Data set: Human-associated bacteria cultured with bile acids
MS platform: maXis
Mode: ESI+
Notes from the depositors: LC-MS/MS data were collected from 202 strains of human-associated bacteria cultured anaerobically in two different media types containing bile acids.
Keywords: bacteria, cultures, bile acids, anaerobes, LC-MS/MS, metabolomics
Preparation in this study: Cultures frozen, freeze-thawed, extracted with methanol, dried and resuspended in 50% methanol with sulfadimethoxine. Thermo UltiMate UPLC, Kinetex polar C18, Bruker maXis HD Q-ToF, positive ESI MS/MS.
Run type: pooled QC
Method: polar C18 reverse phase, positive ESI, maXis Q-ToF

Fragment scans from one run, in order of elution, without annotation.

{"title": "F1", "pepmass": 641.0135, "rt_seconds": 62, "mz_array": [602.0307,622.0230,500.3153,559.9177,335.0728,419.9112,501.8300,440.8091,442.8841,496.8267,530.8481,507.8630,534.0118,637.0102,346.8290,502.3510,562.7435,502.9563,521.7859,394.8715,422.0139,498.8225], "intensity_array": [100,74,41,41,31,29,29,26,25,24,24,24,24,24,23,23,21,19,19,18,18,18]}

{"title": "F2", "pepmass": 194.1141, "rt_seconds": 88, "mz_array": [135.0437,107.0489,140.9508,95.0485,154.0174,151.9127,169.9108,98.9757,137.0499,163.9082,188.9304,194.1141,172.9675,153.0465,109.1083,138.9567,192.1084,183.9109], "intensity_array": [100,50,12,9,6,6,6,6,6,6,6,6,5,5,4,4,4,3]}

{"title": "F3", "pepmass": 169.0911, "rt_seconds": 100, "mz_array": [84.9593,80.9449,80.9934,98.9782,86.9535,133.0187,91.0521,130.9660], "intensity_array": [100,14,11,8,8,6,6,5]}

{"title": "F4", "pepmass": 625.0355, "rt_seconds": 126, "mz_array": [622.0284,623.0313,540.0063,558.0143,477.9882,475.9915,393.9718], "intensity_array": [100,18,13,5,5,3,3]}

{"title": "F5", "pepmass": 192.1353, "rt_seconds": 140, "mz_array": [135.0437,107.0476,97.9368,175.9961,105.0472,79.0514,146.9821,105.0716,134.0707,176.0564], "intensity_array": [100,43,12,11,9,9,8,7,7,5]}

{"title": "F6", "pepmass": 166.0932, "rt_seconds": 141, "mz_array": [84.9591,120.0802,125.9850,103.0524,111.0825,93.0687,140.9489,150.9077,102.9704,141.9683,156.9571,137.9727], "intensity_array": [100,34,22,14,10,10,9,9,9,8,7,6]}

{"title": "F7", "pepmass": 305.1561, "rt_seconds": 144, "mz_array": [305.1560,249.1034,84.0804,257.8902,213.8859,107.9105,129.1020,208.9186,114.0543,186.9247,269.1117,188.8680,201.1677,240.8713,243.0375,238.8782,217.8689,220.9261,253.8749,260.8233,262.9236,202.9384], "intensity_array": [100,12,11,10,9,9,8,8,7,7,7,7,7,6,6,6,6,6,6,6,5,5]}

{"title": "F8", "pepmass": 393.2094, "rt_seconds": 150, "mz_array": [393.2089,244.9605,207.0005,224.0012,170.0733,306.2155,348.8479,84.0477,276.8488,245.1073,134.9209,335.1229,110.9884,291.8712,220.9678,240.8663,81.0404,161.0741,292.9416,234.9327,236.0033,239.0827], "intensity_array": [100,12,10,10,9,8,8,8,8,8,7,7,7,7,6,6,6,6,6,6,6,6]}

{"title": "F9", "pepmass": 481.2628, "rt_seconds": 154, "mz_array": [481.2627,368.0041,293.0075,129.1064,390.9197,200.1106,232.1318,312.0486,245.9396,206.9329,318.8819,154.9458,276.9158,240.0937,268.9911,318.9561,398.4506,88.0395,350.9039,443.8010,208.9162,264.7960], "intensity_array": [100,15,14,12,12,11,11,11,10,10,10,9,9,9,9,9,9,8,8,8,8,8]}

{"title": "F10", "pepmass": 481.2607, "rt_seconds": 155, "mz_array": [481.2668,294.9789,268.9154,428.8310,382.9897,320.9330,378.3361,130.0895,216.8985,356.9588,479.2505,192.0490,178.0985,188.8728,250.9389,443.8242,428.7859,432.8782,372.9041,219.0916,328.9166,477.9890], "intensity_array": [100,13,12,11,10,9,9,9,8,8,8,8,8,8,8,7,7,7,7,7,6,6]}

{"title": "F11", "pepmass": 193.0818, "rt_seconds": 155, "mz_array": [135.0445,107.0482,136.0478,146.9760,102.9740,152.0917,123.0870,170.9437,78.0417,150.0132,95.0452,116.9335,189.0483,121.0826,171.0352,98.0585], "intensity_array": [100,56,15,10,8,8,8,7,6,6,6,6,6,5,5,5]}

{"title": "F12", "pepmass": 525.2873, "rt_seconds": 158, "mz_array": [525.2917,414.4450,387.8512,188.9740,287.9803,139.0893,194.9341,324.8897,523.2728,132.9741,310.3542,443.9594,283.1487,519.7972,309.0377,349.2725,417.0488,352.8737,245.1106,336.9116,428.8609,282.9663], "intensity_array": [100,11,10,10,10,10,10,10,9,9,9,9,8,8,8,8,8,8,7,7,7,7]}

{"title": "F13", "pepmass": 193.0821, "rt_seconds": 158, "mz_array": [135.0442,107.0490,84.9594,94.0299,119.9522,149.0452,126.9743,136.0478,116.9723,137.0454,191.0064,186.9899,104.0038,149.1051,161.9717,142.0983,140.9501,193.0805,105.0701,177.0639], "intensity_array": [100,33,18,9,9,9,9,8,7,7,7,7,6,6,6,6,5,5,5,5]}

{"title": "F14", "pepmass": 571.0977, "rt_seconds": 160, "mz_array": [301.0724,302.0757,293.0136,303.0726,226.0264,295.0104,294.0166,363.0106], "intensity_array": [100,17,15,7,3,3,3,3]}

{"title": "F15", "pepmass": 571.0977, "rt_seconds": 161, "mz_array": [301.0726,293.0132,302.0752,279.0921,303.0706,345.0010,156.0098], "intensity_array": [100,16,13,6,5,2,2]}

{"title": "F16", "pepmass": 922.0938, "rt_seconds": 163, "mz_array": [301.0728,323.0549,914.7429,303.0666,302.0829,623.1651,237.1262,126.0581,136.0738,654.3554,502.4109,641.4855,457.2646,583.8916,226.0775,173.1374,185.1635,455.7834,774.9711,183.1489,634.9781,667.9917], "intensity_array": [100,25,17,11,10,9,9,7,7,7,6,6,6,6,6,6,6,6,6,5,5,5]}

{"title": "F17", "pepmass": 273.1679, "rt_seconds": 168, "mz_array": [108.0444,92.0500,156.0116,273.1684,110.0595,109.0447,116.0268,177.9741,174.9255,124.9900,186.1038,253.9524,75.0022,206.9323,99.0268,256.1479,161.9837,188.9205,232.9335,243.9547,91.0552,97.9927], "intensity_array": [100,67,57,16,12,12,10,10,6,6,5,5,5,5,5,5,5,4,4,4,4,4]}

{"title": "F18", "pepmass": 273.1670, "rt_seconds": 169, "mz_array": [108.0448,92.0505,156.0112,273.1672,116.0307,110.0630,109.0462,93.0543,84.9583,140.9175,210.9535,84.0757,191.1285,199.9371,102.9693,186.9225,132.9283,152.0307,158.8845,212.2046,248.0635,192.8814], "intensity_array": [100,71,58,39,22,10,9,9,8,7,7,6,6,6,6,6,5,5,5,5,5,5]}

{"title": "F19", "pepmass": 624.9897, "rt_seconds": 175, "mz_array": [622.0287,623.0327,540.0067,477.9869,558.0160,393.9701,475.9932,455.9883,415.9719], "intensity_array": [100,18,15,5,4,3,3,2,2]}

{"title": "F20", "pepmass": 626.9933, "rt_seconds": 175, "mz_array": [624.0295,623.0377,542.0085,625.0370,540.0049,269.9311,469.9177,541.0129,108.0432,376.9983,322.9703,353.9503,622.0361,488.9570,268.9177,354.9422,471.3710,480.6736,539.9040,528.9005,623.9481,244.9266], "intensity_array": [100,38,28,19,16,13,11,11,10,10,9,9,9,8,7,7,7,7,7,7,7,7]}

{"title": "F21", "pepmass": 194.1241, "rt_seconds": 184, "mz_array": [135.0433,107.0483,136.0482,108.0513,77.0381,116.0314,170.9666,135.9948,105.0462,84.9577,134.9923,154.0700,109.1041,140.9859,136.9287], "intensity_array": [100,71,18,16,13,8,8,7,7,6,6,6,5,5,4]}

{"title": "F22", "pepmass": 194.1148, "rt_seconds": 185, "mz_array": [107.0484,135.0445,194.1169,136.0487,192.1137,105.0712,85.9641,152.8930,114.9176,108.0538,149.0449,102.9697,129.9952,167.9639,79.0540,119.0875,174.9846,84.9595,91.0546,152.9388,136.9288,152.0287], "intensity_array": [100,78,11,10,10,10,10,7,7,6,6,6,5,5,5,5,5,5,5,5,4,4]}

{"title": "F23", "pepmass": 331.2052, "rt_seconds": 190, "mz_array": [291.3470,298.0775,140.0815,282.9375,193.9104,281.8652,270.1041,248.8802,135.0806,274.8795,238.9603,319.0936,244.9324,252.9418,84.0819,224.9307,218.0971,235.0375,264.0718,268.9001,204.9307,97.9907], "intensity_array": [100,85,79,72,65,65,63,61,59,59,58,58,55,55,54,52,49,49,49,49,48,46]}

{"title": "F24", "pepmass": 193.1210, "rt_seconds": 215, "mz_array": [135.0433,107.0485,136.0445,77.0370,174.0395,146.9734,102.9887,105.0652,83.9427,118.9405,172.9357,173.1876,98.0591,180.9082,170.9601,184.9625], "intensity_array": [100,49,30,12,11,10,9,9,9,8,8,8,7,7,7,6]}

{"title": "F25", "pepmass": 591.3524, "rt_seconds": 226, "mz_array": [278.1910,279.1960,233.1282,234.1345,191.0865,105.0670,562.0379,193.1087,120.9872,454.8736,477.9766,313.9059,535.7709,207.0489,162.9157,280.1922,230.9039,387.9355,388.8672,571.9750,158.9691,278.0101], "intensity_array": [100,42,32,19,8,7,6,6,5,5,5,5,5,4,4,4,4,4,4,4,4,4]}

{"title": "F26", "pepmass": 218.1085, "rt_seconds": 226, "mz_array": [203.0837,218.1081,202.0749,204.0863,216.0894,215.0841,98.9801,202.0517,170.9431,206.9261,179.0910,131.0013,184.0286,178.9356,149.0118,190.0644,168.9149,191.0854,84.9603,88.9529,161.1116], "intensity_array": [100,54,32,18,17,11,8,8,7,7,7,6,5,5,5,5,5,4,4,4,3]}

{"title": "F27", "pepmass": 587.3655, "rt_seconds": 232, "mz_array": [233.1312,294.1814,117.0678,191.0851,91.0561,296.1234,205.1088,388.8570,391.9000,313.8871,105.0715,295.1861,155.0871,234.1374,106.0732,264.9852,445.7453,417.8488,506.7780,329.0361,164.0705,246.8997], "intensity_array": [100,56,41,32,21,14,12,12,12,12,11,11,10,10,10,10,10,10,9,9,8,8]}

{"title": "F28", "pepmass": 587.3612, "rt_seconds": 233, "mz_array": [233.1344,294.1844,234.1334,155.0873,117.0702,330.9039,393.9724,179.0750,344.8777,102.0516,379.1833,91.0512,360.8023,477.9931,130.0959,441.9422,250.0226,295.1737,337.8896,214.9167,325.1485,346.9467], "intensity_array": [100,65,18,17,15,13,13,12,12,11,11,11,11,11,11,11,10,10,10,10,9,9]}

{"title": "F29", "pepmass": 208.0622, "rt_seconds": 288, "mz_array": [84.9594,120.0806,125.9887,150.0700,143.9975,129.0992,162.1011,138.0519,192.9090,145.9904,76.9285,116.9671,137.0261,201.9858,154.0760,184.1053,121.0661,178.9344,192.1018,149.0576], "intensity_array": [100,49,43,26,24,23,22,22,22,21,20,20,20,20,19,16,15,15,14,13]}

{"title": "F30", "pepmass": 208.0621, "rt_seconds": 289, "mz_array": [184.1114,84.9586,186.9636,164.1268,170.0734,158.9091,153.0163,148.0878,158.9676,140.9538,156.0795,193.0933,120.9768,139.8845,102.9670], "intensity_array": [100,85,74,55,44,43,38,36,32,29,29,24,23,23,22]}

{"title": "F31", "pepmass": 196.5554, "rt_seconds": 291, "mz_array": [135.0395,136.0458,107.0487,174.9719,184.1103,91.0573,168.0760,159.9594,154.0736,108.0498,161.0970,98.0601,146.9750,136.9301,155.0293,115.9566,137.9462], "intensity_array": [100,100,87,82,77,71,69,68,66,58,58,48,48,47,44,42,37]}

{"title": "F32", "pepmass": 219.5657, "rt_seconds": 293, "mz_array": [131.9755,212.1032,144.0626,200.9412,178.9801,153.9404,98.9726,167.9258,170.9680,133.0674,194.9089,121.0270,181.0191,149.0232,180.9463,200.9933,205.9635,136.9222,123.0488,149.1103], "intensity_array": [100,66,61,51,48,44,41,39,37,34,33,32,32,30,29,29,29,25,22,21]}

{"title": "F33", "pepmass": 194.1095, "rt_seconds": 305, "mz_array": [107.0497,135.0436,95.0505,154.0762,189.0593,125.0700,94.0665,80.9937,117.9996,132.8864,116.9980,77.0364,79.0531,136.0452,136.0896,188.9245,127.0082,98.9818], "intensity_array": [100,95,14,8,8,7,7,7,6,6,6,6,6,6,6,6,5,4]}

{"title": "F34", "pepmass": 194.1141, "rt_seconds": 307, "mz_array": [135.0442,107.0487,110.0604,139.0085,81.0719,89.0353,121.0887,95.0882,132.9287,150.9407,136.0483,105.0717,99.9886,162.9175,138.9536], "intensity_array": [100,69,9,9,9,8,8,8,7,7,6,6,6,5,4]}

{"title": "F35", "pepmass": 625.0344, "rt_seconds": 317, "mz_array": [622.0283,623.0316,540.0067,477.9904,558.0178,393.9689,455.9899], "intensity_array": [100,18,11,4,4,3,2]}

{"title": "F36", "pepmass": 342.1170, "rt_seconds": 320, "mz_array": [268.0961,328.1023,342.1186,314.0865,319.0982,340.1295,269.0972,286.1016,333.1128,324.3324,230.9536,334.0953,335.1081,222.9617,212.1010,275.0565,298.0768,305.0790,330.1058,338.0899,212.0758,316.0887], "intensity_array": [100,46,46,44,28,27,14,12,9,7,7,7,7,6,6,6,6,6,6,6,6,6]}

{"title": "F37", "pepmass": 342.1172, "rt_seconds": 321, "mz_array": [268.0970,342.1154,328.1030,314.0861,212.1057,329.1011,319.0907,316.0875,334.0915,286.1071,269.0976,333.1101,339.1315,340.1400,340.0520,184.1117,333.3210,240.0942,297.0980,294.0941,335.0121,301.0926], "intensity_array": [100,56,37,31,17,16,14,13,12,11,11,10,8,7,6,6,5,5,5,5,4,4]}

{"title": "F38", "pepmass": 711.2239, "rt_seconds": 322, "mz_array": [416.1015,398.0917,417.1041,399.0932,336.1212,418.1065,337.1217,388.0672,434.1111,400.0943], "intensity_array": [100,62,21,14,13,5,3,3,2,2]}

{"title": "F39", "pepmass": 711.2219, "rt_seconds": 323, "mz_array": [416.1025,398.0914,417.1043,399.0948,336.1201,388.0697,418.1060,337.1275,334.0927,316.0847], "intensity_array": [100,66,17,14,13,4,4,3,2,2]}

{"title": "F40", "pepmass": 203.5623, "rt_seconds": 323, "mz_array": [184.1080,103.0063,84.9961,98.9883,196.1083,112.9902,192.9628,155.0721,165.0987,116.0030], "intensity_array": [100,62,56,38,36,33,33,31,31,29]}

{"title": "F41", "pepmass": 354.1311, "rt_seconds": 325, "mz_array": [268.0968,328.1009,334.0960,314.0861,342.1166,269.0995,316.0869,298.0747,280.0649,305.0811,319.0942,333.1132,212.1074,276.0905,294.1011,335.0994,258.0804,286.1078,317.0890,240.0711,342.0663,343.1169], "intensity_array": [100,23,20,19,19,18,14,9,8,8,8,7,6,6,5,4,4,4,3,3,3,3]}

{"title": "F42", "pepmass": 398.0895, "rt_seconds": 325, "mz_array": [316.0858,334.0957,398.0903,298.0748,280.0666,276.0923,336.1212,258.0810,268.0989,294.0996,388.0707,240.0674,346.0898,370.0656,310.0857,335.0974,83.0606,328.0851,281.0703,318.0906,360.0717,378.0846], "intensity_array": [100,84,72,52,34,31,27,25,23,19,16,16,15,14,14,12,11,9,9,8,8,7]}

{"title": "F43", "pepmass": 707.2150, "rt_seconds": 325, "mz_array": [416.1020,398.0906,336.1203,417.1047,337.1221,399.0906,388.0665,370.0574,310.0825,418.0973,334.1029], "intensity_array": [100,70,36,11,9,9,5,3,3,2,2]}

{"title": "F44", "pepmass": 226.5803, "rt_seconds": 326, "mz_array": [190.0463,170.9647,101.9893,133.9756,204.1741,160.9667,165.0381,184.1147,194.0979,159.0999,103.0042,114.9646,210.0668,113.9664,162.0067,85.0644,90.9743,95.0879,100.9901,109.1004,139.9621,100.9561], "intensity_array": [100,46,44,43,41,41,38,36,33,32,31,30,28,28,28,27,27,26,26,24,23,22]}

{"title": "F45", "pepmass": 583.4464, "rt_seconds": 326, "mz_array": [270.3154,336.1227,271.3178,337.1214,398.0942,111.0725,321.7502,416.9499,398.8663,558.0079,493.7265,409.0564,336.0143,507.0309,568.2370,188.9607,128.9494,406.8604,354.8988,557.9612,248.9803,183.1149], "intensity_array": [100,29,17,10,9,6,6,6,5,5,5,4,4,4,4,4,4,3,3,3,3,3]}

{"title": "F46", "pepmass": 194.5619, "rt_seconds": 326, "mz_array": [135.0441,184.1141,84.9973,136.9806,148.1198,95.0492,124.1057,84.9367,107.0493,176.9393,169.0802,136.0500,120.0469,152.0707,108.0513,151.9371], "intensity_array": [100,14,9,6,5,5,5,5,5,5,5,4,4,4,4,3]}

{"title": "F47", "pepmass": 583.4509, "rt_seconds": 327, "mz_array": [270.3152,336.1202,271.3237,416.1098,337.1210,128.9653,430.0518,447.0952,268.9437,389.1090,308.0939,186.2160,398.0914,244.9292,320.9613,475.9839,349.1999,248.9863,316.0850,462.0424,276.0885,449.8240], "intensity_array": [100,20,14,5,4,4,4,3,3,3,3,3,3,3,3,3,3,3,3,3,3,3]}

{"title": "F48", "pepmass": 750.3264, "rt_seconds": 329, "mz_array": [336.1212,337.1222,437.1904,338.1264,438.1968,330.2077,546.7999,440.2088,678.7297,202.9527,622.0686,132.0800,711.7060,270.3183,480.9288,476.8631,389.0662,440.8334,231.9010,268.9901,324.8947,339.1443], "intensity_array": [100,21,14,8,7,4,4,4,3,3,3,3,3,3,3,3,2,2,2,2,2,2]}

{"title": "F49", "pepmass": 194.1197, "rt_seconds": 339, "mz_array": [107.0486,135.0447,105.0732,95.0507,194.1172,148.1103,112.9343,123.0453,84.9602,136.0491,152.0965,103.0533,172.9406], "intensity_array": [100,95,21,20,11,9,8,8,7,7,7,7,6]}

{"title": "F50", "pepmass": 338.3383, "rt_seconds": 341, "mz_array": [336.1210,308.0919,336.2083,111.0809,158.9856,309.0907,278.9240,123.9501,216.8709,295.1474,198.9443,299.1071,111.1139,149.1303,281.9237,284.1886,243.0405,128.9521,95.0835,228.9138,116.9857,230.1557], "intensity_array": [100,16,4,4,4,4,4,4,3,3,3,3,3,3,3,3,3,3,3,3,3,2]}

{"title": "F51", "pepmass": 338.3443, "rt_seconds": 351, "mz_array": [336.1187,86.0970,308.0880,111.1197,338.3412,154.1355,181.1540,294.9143,206.0669,120.9806,191.1831,128.1054,80.9502,120.9957,309.1011,245.2197,265.1338,276.8749,82.9445,137.0570,97.0990,111.0791], "intensity_array": [100,16,16,12,9,9,9,9,7,7,7,6,6,6,6,6,6,6,6,6,6,6]}

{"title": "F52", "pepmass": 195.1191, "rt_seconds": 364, "mz_array": [135.0435,107.0485,152.0795,192.0705,91.0558,136.0499,178.0779,115.0545,137.0521,195.1178,108.0512,111.0524,169.1314,193.0912], "intensity_array": [100,75,9,8,7,7,7,6,6,6,5,5,5,4]}

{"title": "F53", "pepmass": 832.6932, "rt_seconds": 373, "mz_array": [184.0727,185.0768,226.9494,86.0944,288.9121,829.0493,90.9784,124.9986,832.6826,330.0778,186.0751,132.9883,303.1847,663.9924,692.8421,98.9829,341.1022,192.9391,762.2551,560.9424,200.9447,408.8388], "intensity_array": [100,12,12,8,8,6,6,6,6,6,5,5,5,4,4,4,4,4,4,4,4,4]}

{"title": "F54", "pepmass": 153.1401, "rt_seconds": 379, "mz_array": [153.1384,106.0687,125.1058,98.0846,108.0797,124.0749,111.0902,125.9602,137.0831,135.0337,119.9705,96.0833], "intensity_array": [100,11,10,7,7,7,6,6,6,6,5,5]}

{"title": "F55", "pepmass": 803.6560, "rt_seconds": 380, "mz_array": [184.0749,125.0007,185.0775,158.9601,186.0805,288.1411,104.1053,758.9540,86.0919,264.2678,259.9553,243.9415,404.9025,258.9117,462.9207,600.8784,90.9753,458.3240,183.9286,146.9823,175.0175,400.8428], "intensity_array": [100,11,10,9,7,4,4,4,4,4,4,3,3,3,3,3,3,3,3,3,3,3]}

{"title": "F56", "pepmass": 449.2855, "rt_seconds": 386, "mz_array": [449.2817,128.9536,337.1380,433.3412,315.1905,376.4078,83.0133,164.9247], "intensity_array": [100,34,17,16,11,8,7,7]}

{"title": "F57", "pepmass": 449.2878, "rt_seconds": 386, "mz_array": [449.2917,128.9534,90.9784,184.8945,275.1635,193.0860,129.0701,199.0934,155.0646,409.1068,174.9626,378.2602,117.9596,447.3010,446.3192,447.2234,134.0915,422.8491,447.2615], "intensity_array": [100,23,16,14,11,10,10,10,9,9,8,8,8,7,7,7,7,6,5]}

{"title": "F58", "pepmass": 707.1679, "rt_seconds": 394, "mz_array": [184.0729,707.1686,185.0764,125.0005,200.9504,158.9579,186.0755,226.9471,86.0983,128.9524,244.1737,364.7980,271.9063,368.9874,368.8708,306.9147,336.9363,549.0441,437.1990,510.8339,232.9114,254.9124], "intensity_array": [100,46,17,14,6,5,5,4,4,3,3,3,3,3,3,2,2,2,2,2,2,2]}

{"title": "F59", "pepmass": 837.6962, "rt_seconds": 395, "mz_array": [184.0726,780.5906,226.9490,656.5892,362.9196,779.6194,778.6089,185.0743,655.6224,654.6235,652.6097,146.9808,264.2691,538.7376,656.4587,781.6215,430.9145,408.9141,140.0683,624.8627,409.1554,656.1091], "intensity_array": [100,47,29,28,26,21,19,17,16,15,13,12,12,11,11,10,10,9,9,9,9,8]}

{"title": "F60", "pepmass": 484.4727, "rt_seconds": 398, "mz_array": [283.2635,484.4688,228.2318,255.2343,256.2599,230.2377,158.9573,229.2327,425.1894,311.2877,246.2439,453.2911,284.2747,482.3044,192.9884,481.2609,184.8884,284.8433,185.0562,201.2030,227.2022,90.9751], "intensity_array": [100,64,62,31,25,16,15,12,11,10,10,9,9,9,8,8,8,8,7,7,7,7]}

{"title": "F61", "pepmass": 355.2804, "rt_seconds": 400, "mz_array": [355.2784,101.0416,184.0750,182.8986,303.3208,78.9819,283.1656,99.0264,131.0501,81.0715,119.0444,178.8408,294.1562,77.0109,184.8866,98.1046,280.2623,165.0929,314.2206,313.2077,147.0803,313.3187], "intensity_array": [100,17,15,13,13,11,11,10,10,10,10,9,8,8,8,8,8,7,7,6,6,6]}

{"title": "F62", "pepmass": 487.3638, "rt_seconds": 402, "mz_array": [487.3626,228.2309,484.4710,283.2661,192.1307,256.1252,128.9514,286.9890,184.8955,311.2876,216.9254,423.2079,312.3060,246.2451,284.2560,363.1488,392.9982,245.1436,166.1214,200.1998,88.0754,387.6684], "intensity_array": [100,24,13,13,9,8,8,8,8,7,6,6,6,6,6,6,6,6,5,5,5,5]}

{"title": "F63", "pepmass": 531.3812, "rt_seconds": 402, "mz_array": [531.3829,158.9631,226.9489,529.1366,305.0851,283.2549,397.1946,120.9853,139.0424,190.9277,252.8779,336.1673,194.9396,330.9052,433.3224,439.7752,529.3647,247.2042,184.8872,242.8540,336.0888,513.3415], "intensity_array": [100,14,10,10,10,9,9,8,8,7,7,7,7,7,7,7,7,6,6,6,6,6]}
